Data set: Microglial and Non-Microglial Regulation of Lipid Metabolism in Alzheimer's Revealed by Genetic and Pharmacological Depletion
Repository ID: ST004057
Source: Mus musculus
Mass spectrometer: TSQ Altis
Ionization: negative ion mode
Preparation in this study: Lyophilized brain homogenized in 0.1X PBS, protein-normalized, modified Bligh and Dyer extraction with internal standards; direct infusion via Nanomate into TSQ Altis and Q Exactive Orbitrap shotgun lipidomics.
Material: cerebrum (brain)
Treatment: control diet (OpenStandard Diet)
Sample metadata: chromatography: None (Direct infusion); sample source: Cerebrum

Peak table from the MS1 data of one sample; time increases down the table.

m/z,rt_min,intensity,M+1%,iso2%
864.4,0.24,8.6e4,-,-
857.1,0.24,8.5e4,-,-
947.9,0.24,7.6e4,-,-
981.2,0.24,6.8e4,-,-
773.8,0.25,1.2e5,-,-
676.0,0.25,1.1e5,-,-
729.9,0.25,1.1e5,-,-
732.3,0.25,8.9e4,-,-
713.7,0.25,8.8e4,-,-
853.2,0.25,8.6e4,-,-
949.5,0.25,8.6e4,-,-
865.0,0.25,8.5e4,-,-
803.8,0.25,7.0e4,-,-
915.9,0.25,6.9e4,-,-
706.7,0.25,6.8e4,-,-
966.7,0.25,6.3e4,-,-
743.8,0.26,1.4e5,-,-
532.5,0.26,1.1e5,-,-
652.7,0.26,1.1e5,-,-
800.3,0.26,1.0e5,-,-
962.3,0.26,1.0e5,-,-
617.4,0.26,1.0e5,-,-
730.3,0.26,1.0e5,-,-
585.4,0.26,9.3e4,-,-
897.4,0.26,9.2e4,82,-
959.4,0.26,9.1e4,86,-
765.7,0.26,9.1e4,-,-
504.4,0.26,7.8e4,-,-
855.9,0.26,7.6e4,-,-
636.8,0.26,7.1e4,-,-
977.0,0.26,6.6e4,-,-
984.8,0.26,6.4e4,-,-
997.4,0.26,6.2e4,-,-
722.2,0.27,1.3e5,-,-
737.9,0.27,1.2e5,-,-
735.3,0.27,1.2e5,-,-
645.6,0.27,1.1e5,-,-
781.5,0.27,1.1e5,-,-
969.2,0.27,1.1e5,-,-
771.9,0.27,1.1e5,-,-
